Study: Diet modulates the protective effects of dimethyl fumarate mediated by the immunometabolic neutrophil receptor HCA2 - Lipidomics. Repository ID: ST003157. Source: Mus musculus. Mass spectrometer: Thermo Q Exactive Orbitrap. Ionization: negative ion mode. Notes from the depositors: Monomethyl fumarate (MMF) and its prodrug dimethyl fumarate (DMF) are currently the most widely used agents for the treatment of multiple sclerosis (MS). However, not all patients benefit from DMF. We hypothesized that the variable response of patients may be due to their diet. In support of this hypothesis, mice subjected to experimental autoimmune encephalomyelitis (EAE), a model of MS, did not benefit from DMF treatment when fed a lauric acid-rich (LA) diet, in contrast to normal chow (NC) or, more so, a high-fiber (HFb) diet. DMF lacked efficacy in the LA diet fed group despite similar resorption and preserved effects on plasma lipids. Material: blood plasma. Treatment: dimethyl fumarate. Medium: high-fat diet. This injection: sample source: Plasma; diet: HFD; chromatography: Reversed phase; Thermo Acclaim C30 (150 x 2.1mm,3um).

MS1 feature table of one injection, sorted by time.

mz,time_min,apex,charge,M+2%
1008.541,10.52,3.7e5,1,-
1548.158,10.52,3.5e5,-,-
1603.165,10.52,3.3e5,-,-
1574.172,10.52,3.2e5,1,-
2465.715,10.52,2.9e5,1,-
745.504,10.58,7.0e5,-,-
2459.692,10.58,6.7e5,1,-
821.566,10.58,4.8e5,-,-
1555.128,10.58,4.4e5,-,-
796.546,10.58,4.4e5,-,-
1578.161,10.58,3.9e5,-,-
2528.678,10.58,3.7e5,1,-
1626.169,10.58,3.5e5,1,-
2187.416,10.58,2.3e5,-,-
1562.139,10.58,1.6e5,-,-
2409.715,10.58,1.4e5,-,-
750.545,10.65,6.5e5,-,-
2418.726,10.65,5.7e5,-,-
1768.116,10.65,4.0e5,1,55
1658.159,10.70,8.1e5,1,-
1750.137,10.70,5.7e5,-,-
2467.735,10.70,3.4e5,-,-
2491.741,10.75,7.9e5,1,-
2399.746,10.75,6.6e5,1,-
772.579,10.75,6.2e5,-,-
1572.527,10.75,4.1e5,-,-
937.602,10.75,3.5e5,-,-
275.092,10.82,8.1e5,-,-
871.578,10.82,7.9e5,-,-
1600.132,10.82,6.3e5,1,-
274.869,10.82,5.8e5,3,-
1664.418,10.82,5.8e5,-,-
840.607,10.82,5.6e5,-,-
1649.194,10.82,4.6e5,-,-
808.551,10.82,4.2e5,1,-
416.298,10.82,3.6e5,-,-
416.047,10.82,3.4e5,2,-
896.603,10.82,3.3e5,-,-
303.232,10.82,3.0e5,-,-
1153.586,10.82,2.9e5,-,-
274.972,10.82,2.6e5,-,-
2503.794,10.82,2.4e5,-,-
1747.193,10.82,2.3e5,-,-
2487.780,10.82,2.2e5,-,-
723.498,10.82,2.2e5,-,-
2410.720,10.82,2.0e5,-,-
2289.461,10.82,1.9e5,-,-
1795.142,10.82,1.6e5,-,-
275.314,10.82,1.5e5,-,-
508.341,10.82,1.5e5,-,-
282.645,10.82,1.2e5,-,-
2880.552,10.87,6.5e5,-,-
2499.781,10.87,5.0e5,1,95
2881.062,10.87,4.9e5,-,-
1681.186,10.87,3.9e5,-,-
1674.206,10.87,3.5e5,-,-
1610.137,10.87,3.0e5,-,-
282.534,10.87,1.2e5,-,-
1654.156,10.92,6.8e5,1,64
936.598,10.92,5.7e5,-,-
700.528,10.92,4.4e5,-,-
2464.741,10.92,2.6e5,1,-
984.554,10.92,2.3e5,-,-
726.590,10.97,8.3e5,-,-
2609.737,10.97,8.1e5,1,104
1560.128,10.97,2.0e5,-,-
1776.158,11.02,6.7e5,1,-
2453.779,11.02,5.5e5,-,-
2494.751,11.07,7.6e5,-,-
2496.759,11.07,6.5e5,-,-
1639.238,11.07,5.6e5,-,-
1674.152,11.07,4.2e5,1,-
1654.200,11.07,2.2e5,1,-
266.981,11.12,8.4e5,-,-
1606.155,11.12,7.5e5,1,87
267.092,11.12,6.3e5,-,-
829.958,11.12,5.7e5,2,-
266.869,11.12,5.4e5,3,-
831.208,11.12,5.2e5,2,-
2375.756,11.12,3.6e5,1,-
699.496,11.12,3.0e5,-,-
404.298,11.12,2.9e5,-,-
1129.590,11.12,2.7e5,-,-
266.972,11.12,2.5e5,-,-
404.047,11.12,2.5e5,2,-
279.232,11.12,2.5e5,-,-
2417.781,11.12,2.4e5,1,-
267.084,11.12,1.8e5,-,-
2446.776,11.12,1.7e5,-,-
267.314,11.12,1.7e5,-,-
283.264,11.12,1.6e5,-,-
1701.163,11.12,1.5e5,-,-
274.646,11.12,1.3e5,-,-
847.583,11.18,5.2e5,1,-
830.441,11.18,4.0e5,-,-
872.604,11.18,3.8e5,-,-
1661.214,11.18,3.7e5,-,-
1747.144,11.18,2.6e5,-,-
2485.750,11.18,1.9e5,1,100
274.534,11.18,1.5e5,-,-
